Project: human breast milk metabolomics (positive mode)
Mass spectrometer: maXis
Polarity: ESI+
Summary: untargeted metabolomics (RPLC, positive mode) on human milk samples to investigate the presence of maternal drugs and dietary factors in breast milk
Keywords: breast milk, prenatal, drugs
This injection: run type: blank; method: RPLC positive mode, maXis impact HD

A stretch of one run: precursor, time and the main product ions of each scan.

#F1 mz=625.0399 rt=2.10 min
mzs = np.array([287.9470, 331.9570, 351.9582, 393.9719, 413.9808, 415.9746, 455.9841, 475.9924, 477.9916, 540.0045, 541.0109, 558.0167, 622.0282, 623.0320])
intensities = np.array([3, 3, 3, 3, 4, 4, 5, 3, 9, 17, 5, 7, 100, 35])

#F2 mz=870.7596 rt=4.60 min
mzs = np.array([110.0721, 114.0918, 120.0796, 129.1017, 186.1244, 240.1330, 249.1235, 257.1139, 258.1408, 300.1593, 328.1537, 408.2553, 411.2410, 475.2169])
intensities = np.array([21, 25, 40, 100, 19, 18, 21, 28, 16, 19, 16, 16, 17, 18])

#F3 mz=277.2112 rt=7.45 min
mzs = np.array([52.0240, 79.9244, 106.0766, 121.0274, 137.0619, 149.0238, 150.0302, 150.1362, 165.0959, 175.1048, 183.1228, 204.0945, 219.0542, 275.2735])
intensities = np.array([7, 9, 8, 20, 8, 100, 8, 9, 7, 7, 10, 7, 10, 10])

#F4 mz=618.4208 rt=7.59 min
mzs = np.array([89.0647, 117.0524, 206.9714, 247.2050, 291.2303, 351.9600, 413.9775, 432.8061, 455.9814, 457.9921, 475.9987, 477.9866, 539.5611, 540.0064])
intensities = np.array([28, 26, 35, 70, 27, 34, 33, 27, 30, 27, 33, 49, 31, 100])

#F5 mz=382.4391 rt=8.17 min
mzs = np.array([90.9808, 125.0060, 171.9649, 181.0303, 186.1151, 191.1824, 213.0452, 214.2529, 264.2653, 265.2681, 294.1749, 326.8485, 341.1981, 382.4390])
intensities = np.array([9, 8, 8, 10, 8, 11, 10, 22, 8, 12, 8, 8, 8, 100])

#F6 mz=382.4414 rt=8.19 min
mzs = np.array([95.0843, 107.0500, 107.0841, 115.9601, 135.1185, 149.1440, 162.1032, 179.1125, 184.0743, 212.2366, 214.2510, 264.2677, 265.2801, 382.4419])
intensities = np.array([13, 11, 14, 10, 15, 11, 12, 10, 25, 10, 12, 26, 11, 100])

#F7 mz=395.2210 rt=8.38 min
mzs = np.array([116.9726, 145.0196, 157.0143, 167.0352, 170.9965, 173.0120, 174.9911, 176.9860, 189.0052, 191.0009, 199.0263, 201.0202, 331.1779, 367.2020])
intensities = np.array([23, 19, 23, 17, 26, 41, 100, 42, 38, 24, 18, 18, 22, 25])

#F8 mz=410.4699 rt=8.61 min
mzs = np.array([86.0957, 124.0600, 126.1053, 132.9438, 170.9941, 174.9945, 184.0761, 209.9637, 229.0736, 242.2824, 263.9900, 363.2820, 391.2819, 410.4706])
intensities = np.array([10, 10, 10, 11, 15, 13, 36, 11, 11, 11, 12, 10, 13, 100])

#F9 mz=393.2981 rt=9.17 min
mzs = np.array([109.1013, 121.0262, 124.1198, 133.1273, 149.0238, 150.0259, 167.0368, 174.0831, 174.9918, 184.8917, 217.0391, 379.3269, 391.2741, 393.2935])
intensities = np.array([5, 9, 5, 5, 100, 17, 8, 6, 8, 6, 5, 5, 8, 16])

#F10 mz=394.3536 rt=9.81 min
mzs = np.array([106.0676, 121.1063, 134.0989, 135.1015, 158.9674, 250.1646, 251.1715, 252.1705, 269.3083, 322.2584, 323.2641, 324.2654, 383.4560, 394.3534])
intensities = np.array([1, 2, 23, 3, 2, 1, 2, 2, 1, 21, 10, 2, 1, 100])

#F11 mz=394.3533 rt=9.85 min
mzs = np.array([90.9826, 134.0971, 135.1095, 136.9132, 166.0197, 175.0269, 179.0680, 181.0606, 184.8896, 197.0827, 206.0798, 213.0128, 322.2490, 394.3557])
intensities = np.array([11, 25, 12, 12, 11, 13, 14, 11, 11, 12, 13, 12, 14, 100])

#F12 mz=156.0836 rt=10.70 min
mzs = np.array([104.0530, 127.0512, 128.0668, 130.0692, 130.0873, 136.1557, 142.0661, 142.8633, 145.0696, 154.1500, 156.0832])
intensities = np.array([14, 12, 7, 7, 9, 8, 11, 7, 12, 7, 100])

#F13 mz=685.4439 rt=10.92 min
mzs = np.array([117.0938, 158.9701, 216.9252, 475.3086, 496.3169, 497.2798, 524.3524, 553.3419, 607.4039, 609.4159, 610.4240, 665.4891, 666.4797, 685.4467])
intensities = np.array([2, 2, 2, 1, 1, 2, 1, 3, 2, 3, 1, 2, 1, 100])

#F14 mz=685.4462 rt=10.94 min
mzs = np.array([158.9676, 217.0805, 313.2099, 439.2147, 495.2797, 496.2742, 497.2750, 498.2878, 553.3476, 554.3407, 609.4077, 665.4649, 683.4443, 685.4462])
intensities = np.array([1, 1, 1, 1, 1, 1, 1, 1, 1, 1, 2, 2, 2, 100])

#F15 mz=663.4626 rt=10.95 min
mzs = np.array([158.9669, 165.0941, 226.9567, 255.0595, 439.2112, 440.2149, 495.2720, 496.2706, 497.2832, 551.3349, 552.3398, 607.3949, 608.4036, 663.4705])
intensities = np.array([18, 12, 14, 15, 22, 10, 100, 38, 13, 41, 27, 17, 14, 10])

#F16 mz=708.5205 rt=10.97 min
mzs = np.array([89.0622, 163.1171, 439.2142, 440.2189, 495.2741, 551.3364, 552.3408, 552.4163, 553.3460, 607.3981, 608.4013, 609.4083, 663.4620, 664.4631])
intensities = np.array([10, 11, 20, 11, 100, 87, 55, 11, 20, 92, 60, 25, 49, 36])

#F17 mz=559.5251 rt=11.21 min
mzs = np.array([90.9803, 107.9721, 148.9855, 158.9663, 172.0983, 206.1446, 221.1201, 299.1612, 343.2223, 353.0621, 358.1150, 367.2040, 517.9849, 559.5235])
intensities = np.array([4, 4, 6, 6, 6, 4, 4, 5, 5, 4, 4, 4, 4, 100])

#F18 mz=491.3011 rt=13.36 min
mzs = np.array([87.0447, 169.1280, 214.0891, 235.1674, 247.1157, 277.1505, 337.1684, 387.2508, 399.2936, 402.3106, 489.1955, 489.2922, 489.3846, 491.3057])
intensities = np.array([12, 9, 8, 10, 8, 10, 12, 10, 9, 8, 8, 16, 12, 100])

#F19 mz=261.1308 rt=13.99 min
mzs = np.array([86.0605, 119.0890, 121.0647, 122.0575, 132.0626, 134.1082, 137.0617, 147.0791, 161.0982, 163.0966, 164.1048, 206.1128, 220.1675, 261.1323])
intensities = np.array([13, 11, 10, 12, 10, 12, 11, 11, 17, 11, 21, 16, 14, 100])

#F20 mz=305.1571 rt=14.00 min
mzs = np.array([92.0551, 93.0689, 119.0478, 119.0912, 121.0756, 163.1423, 186.1015, 198.0707, 203.1045, 246.1034, 257.1390, 287.1394, 303.1437, 305.1553])
intensities = np.array([11, 8, 7, 5, 8, 6, 6, 7, 6, 6, 6, 6, 6, 100])
